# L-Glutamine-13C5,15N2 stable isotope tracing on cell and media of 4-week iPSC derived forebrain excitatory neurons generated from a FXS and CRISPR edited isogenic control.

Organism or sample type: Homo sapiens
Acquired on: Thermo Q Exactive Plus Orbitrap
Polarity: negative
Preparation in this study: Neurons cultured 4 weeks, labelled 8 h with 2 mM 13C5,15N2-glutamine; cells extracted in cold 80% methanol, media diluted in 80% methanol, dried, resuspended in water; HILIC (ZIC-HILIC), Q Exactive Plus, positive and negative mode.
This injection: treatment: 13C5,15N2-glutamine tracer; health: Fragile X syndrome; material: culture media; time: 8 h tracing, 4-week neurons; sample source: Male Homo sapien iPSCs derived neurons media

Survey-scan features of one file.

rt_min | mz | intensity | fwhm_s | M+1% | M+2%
4.76 | 223.074 | 2.8e5 | 4 | - | -
4.76 | 224.094 | 2.8e5 | 4 | - | -
4.76 | 106.036 | 2.6e5 | 6 | - | -
4.76 | 197.083 | 2.6e5 | 10 | - | -
4.76 | 252.101 | 2.5e5 | 8 | - | -
4.76 | 240.089 | 2.4e5 | 8 | - | -
4.76 | 227.105 | 2.3e5 | 7 | - | -
4.76 | 269.116 | 2.3e5 | 5 | - | -
4.76 | 253.085 | 2.2e5 | 8 | - | -
4.76 | 251.105 | 2.2e5 | 8 | - | -
4.76 | 257.116 | 2.2e5 | 8 | - | -
4.76 | 178.073 | 2.0e5 | 10 | - | -
4.76 | 215.068 | 2.0e5 | 9 | - | -
4.76 | 244.084 | 1.9e5 | 8 | - | -
4.76 | 195.067 | 1.8e5 | 9 | - | -
4.76 | 220.084 | 1.7e5 | 5 | - | -
4.76 | 231.100 | 1.7e5 | 8 | - | -
4.76 | 246.100 | 1.7e5 | 5 | - | -
4.76 | 259.095 | 1.7e5 | 8 | - | -
4.78 | 189.078 | 1.4e6 | 9 | - | -
4.78 | 172.062 | 1.4e6 | 9 | - | -
4.78 | 121.040 | 1.3e6 | 10 | - | -
4.78 | 144.056 | 1.3e6 | 10 | - | -
4.78 | 177.077 | 1.3e6 | 9 | - | -
4.78 | 198.078 | 1.2e6 | 10 | - | -
4.78 | 149.046 | 1.2e6 | 7 | - | -
4.78 | 138.066 | 1.2e6 | 9 | - | -
4.78 | 137.035 | 1.1e6 | 9 | - | -
4.78 | 146.071 | 1.1e6 | 10 | - | -
4.78 | 173.083 | 1.1e6 | 10 | - | -
4.78 | 187.062 | 1.1e6 | 10 | - | -
4.78 | 125.035 | 1.1e6 | 7 | - | -
4.78 | 114.019 | 1.1e6 | 7 | - | -
4.78 | 173.046 | 1.0e6 | 9 | - | -
4.78 | 146.035 | 1.0e6 | 7 | - | -
4.78 | 116.024 | 1.0e6 | 9 | - | -
4.78 | 111.019 | 1.0e6 | 7 | - | -
4.78 | 202.073 | 9.7e5 | 9 | - | -
4.78 | 161.046 | 9.6e5 | 9 | - | -
4.78 | 94.003 | 9.5e5 | 7 | - | -
4.78 | 160.051 | 9.5e5 | 10 | - | -
4.78 | 119.024 | 9.4e5 | 7 | - | -
4.78 | 134.071 | 8.7e5 | 9 | - | -
4.78 | 184.062 | 8.5e5 | 7 | - | -
4.78 | 158.046 | 8.0e5 | 9 | - | -
4.78 | 213.089 | 7.9e5 | 10 | - | -
4.78 | 76.003 | 7.9e5 | 6 | - | -
4.78 | 117.020 | 7.8e5 | 7 | - | -
4.78 | 123.019 | 7.7e5 | 7 | - | -
4.78 | 120.019 | 7.7e5 | 7 | - | -
4.78 | 190.073 | 7.7e5 | 10 | - | -
4.78 | 214.073 | 7.5e5 | 10 | - | -
4.78 | 135.030 | 7.2e5 | 7 | - | -
4.78 | 210.078 | 7.2e5 | 9 | - | -
4.78 | 150.030 | 6.9e5 | 7 | - | -
4.78 | 138.030 | 6.8e5 | 9 | - | -
4.78 | 152.046 | 6.7e5 | 7 | - | -
4.78 | 161.082 | 6.5e5 | 9 | - | -
4.78 | 200.094 | 6.5e5 | 10 | - | -
4.78 | 166.061 | 6.5e5 | 9 | - | -
4.78 | 139.050 | 6.4e5 | 9 | - | -
4.78 | 201.078 | 6.2e5 | 9 | - | -
4.78 | 113.034 | 6.0e5 | 7 | - | -
4.78 | 135.067 | 6.0e5 | 9 | - | -
4.78 | 165.077 | 5.9e5 | 10 | - | -
4.78 | 89.013 | 5.8e5 | 10 | - | -
4.78 | 147.030 | 5.7e5 | 7 | - | -
4.78 | 212.094 | 5.6e5 | 10 | - | -
4.78 | 96.008 | 5.6e5 | 9 | - | -
4.78 | 188.057 | 5.6e5 | 9 | - | -
4.78 | 174.067 | 5.5e5 | 10 | - | -
4.78 | 155.035 | 5.4e5 | 10 | 18 | -
4.78 | 191.057 | 5.3e5 | 9 | - | -
4.78 | 160.062 | 5.3e5 | 9 | - | -
4.78 | 156.056 | 5.3e5 | 10 | - | -
4.78 | 140.046 | 5.3e5 | 7 | - | -
4.78 | 174.078 | 5.2e5 | 9 | - | -
4.78 | 203.093 | 4.9e5 | 10 | - | -
4.78 | 151.050 | 4.8e5 | 10 | - | -
4.78 | 159.030 | 4.8e5 | 7 | - | -
4.78 | 196.062 | 4.8e5 | 10 | - | -
4.78 | 162.078 | 4.8e5 | 7 | - | -
4.78 | 104.024 | 4.7e5 | 7 | - | -
4.78 | 178.062 | 4.7e5 | 9 | - | -
4.78 | 204.089 | 4.6e5 | 10 | - | -
4.78 | 115.014 | 4.5e5 | 7 | - | -
4.78 | 191.093 | 4.2e5 | 10 | - | -
4.78 | 199.073 | 4.2e5 | 7 | - | -
4.78 | 179.057 | 4.1e5 | 10 | - | -
4.78 | 158.072 | 4.1e5 | 10 | - | -
4.78 | 142.040 | 4.1e5 | 10 | - | -
4.78 | 98.035 | 4.0e5 | 7 | - | -
4.78 | 151.062 | 4.0e5 | 9 | - | -
4.78 | 211.073 | 3.9e5 | 10 | - | -
4.78 | 177.041 | 3.8e5 | 9 | - | -
4.78 | 158.035 | 3.8e5 | 9 | - | -
4.78 | 127.050 | 3.8e5 | 7 | - | -
4.78 | 143.035 | 3.7e5 | 7 | - | -
4.78 | 137.046 | 3.7e5 | 7 | - | -
4.78 | 97.003 | 3.7e5 | 7 | - | -
4.78 | 176.082 | 3.7e5 | 7 | - | -
4.78 | 199.062 | 3.7e5 | 10 | - | -
4.78 | 176.057 | 3.6e5 | 9 | - | -
4.78 | 176.046 | 3.6e5 | 9 | - | -
4.78 | 162.030 | 3.4e5 | 10 | - | -
4.78 | 182.047 | 3.3e5 | 9 | - | -
4.78 | 203.057 | 3.2e5 | 9 | - | -
4.78 | 188.093 | 3.1e5 | 10 | - | -
4.78 | 123.030 | 3.0e5 | 7 | - | -
4.78 | 84.019 | 3.0e5 | 7 | - | -
4.78 | 94.040 | 2.9e5 | 9 | - | -
4.78 | 149.035 | 2.8e5 | 10 | - | -
4.78 | 144.019 | 2.7e5 | 7 | - | -
4.78 | 218.068 | 2.7e5 | 10 | - | -
4.78 | 153.030 | 2.4e5 | 9 | - | -
4.78 | 126.030 | 2.4e5 | 9 | - | -
4.78 | 100.003 | 2.3e5 | 9 | - | -
4.78 | 93.045 | 2.3e5 | 7 | - | -
4.78 | 180.077 | 2.2e5 | 9 | - | -
4.78 | 212.057 | 2.2e5 | 10 | - | -
4.78 | 215.094 | 2.2e5 | 10 | - | -
4.78 | 190.062 | 2.2e5 | 9 | - | -
4.78 | 217.073 | 2.2e5 | 9 | - | -
4.78 | 137.071 | 2.1e5 | 9 | - | -
4.78 | 187.073 | 2.1e5 | 7 | - | -
4.78 | 189.041 | 2.0e5 | 10 | - | -
4.78 | 155.045 | 2.0e5 | 7 | - | -
4.78 | 187.098 | 1.8e5 | 10 | - | -
4.78 | 168.041 | 1.8e5 | 7 | - | -
4.78 | 192.077 | 1.8e5 | 10 | - | -
4.78 | 149.082 | 1.8e5 | 7 | - | -
4.78 | 139.014 | 1.8e5 | 10 | - | -
4.78 | 112.003 | 1.7e5 | 6 | - | -
4.78 | 180.041 | 1.6e5 | 12 | - | -
4.80 | 338.037 | 2.3e5 | 14 | - | -
4.83 | 170.091 | 7.0e5 | 16 | - | -
4.83 | 228.089 | 5.2e5 | 7 | - | -
4.83 | 229.084 | 2.8e5 | 7 | - | -
4.83 | 147.044 | 2.5e5 | 16 | - | -
4.85 | 172.957 | 6.1e5 | 52 | - | -
4.85 | 170.996 | 2.4e5 | 48 | - | -
4.85 | 154.947 | 2.0e5 | 49 | - | -
4.86 | 350.028 | 4.3e5 | 25 | - | -
4.92 | 329.050 | 9.5e5 | 29 | - | -
4.92 | 267.066 | 5.6e5 | 22 | - | -
4.92 | 502.012 | 1.9e5 | 19 | - | -
4.95 | 117.020 | 5.6e5 | 12 | - | -
4.95 | 225.089 | 5.5e5 | 3 | - | -
4.95 | 228.089 | 4.1e5 | 3 | 6 | -
4.95 | 230.105 | 3.1e5 | 3 | 5 | -
4.95 | 241.084 | 3.0e5 | 4 | 9 | -
4.95 | 229.084 | 3.0e5 | 4 | - | -
4.95 | 239.105 | 3.0e5 | 4 | 8 | 7
4.95 | 243.100 | 2.8e5 | 4 | 8 | -
4.95 | 242.105 | 2.7e5 | 4 | 9 | 9
4.95 | 227.105 | 2.2e5 | 3 | - | -
4.95 | 223.074 | 2.1e5 | 4 | - | -
4.95 | 224.094 | 2.1e5 | 4 | 6 | -
4.95 | 257.116 | 1.8e5 | 4 | - | -
4.95 | 119.035 | 1.7e5 | 10 | - | -
4.95 | 230.068 | 1.7e5 | 4 | - | -
4.95 | 266.116 | 1.6e5 | 7 | - | -
4.95 | 264.101 | 1.6e5 | 4 | - | -
4.95 | 267.100 | 1.6e5 | 4 | - | -
4.95 | 226.073 | 2.4e5 | 4 | - | -
4.95 | 232.084 | 1.8e5 | 4 | - | -
4.97 | 76.987 | 8.5e5 | 4 | - | -
4.98 | 489.035 | 1.6e5 | 10 | - | -
5.00 | 411.057 | 1.0e6 | 10 | 13 | 11
5.02 | 588.127 | 2.1e5 | 13 | 23 | -
5.04 | 121.029 | 5.7e5 | 19 | - | -
5.05 | 566.145 | 3.2e5 | 11 | 23 | -
5.07 | 90.026 | 2.7e5 | 26 | - | -
5.09 | 79.955 | 1.8e5 | 7 | - | -
5.10 | 322.069 | 2.7e5 | 11 | 12 | 5
5.12 | 108.019 | 7.6e5 | 11 | - | -
5.12 | 114.018 | 5.5e5 | 11 | - | -
5.12 | 225.089 | 4.9e5 | 3 | - | -
5.12 | 135.030 | 4.6e5 | 10 | - | -
5.12 | 94.003 | 4.6e5 | 6 | - | -
5.12 | 76.003 | 4.0e5 | 4 | - | -
5.12 | 135.067 | 3.9e5 | 10 | - | -
5.12 | 76.987 | 3.6e5 | 4 | - | -
5.12 | 160.062 | 3.5e5 | 10 | - | -
5.12 | 255.100 | 2.5e5 | 3 | - | -
5.12 | 146.965 | 2.0e5 | 11 | - | -
5.12 | 227.105 | 1.9e5 | 4 | - | -
5.12 | 149.054 | 1.8e5 | 9 | - | -
5.14 | 80.964 | 5.0e5 | 9 | - | -
5.14 | 152.046 | 4.7e5 | 11 | - | -
5.14 | 138.030 | 3.8e5 | 11 | - | -
5.14 | 215.094 | 2.4e5 | 7 | - | -
5.14 | 149.071 | 1.6e5 | 9 | - | -
5.16 | 144.056 | 1.4e6 | 7 | - | -
5.16 | 172.062 | 1.4e6 | 7 | - | -
5.16 | 162.066 | 1.3e6 | 7 | - | -
5.16 | 198.078 | 1.3e6 | 7 | - | -
5.16 | 93.008 | 1.3e6 | 7 | - | -
5.16 | 189.078 | 1.3e6 | 7 | - | -
5.16 | 146.071 | 1.2e6 | 7 | - | -
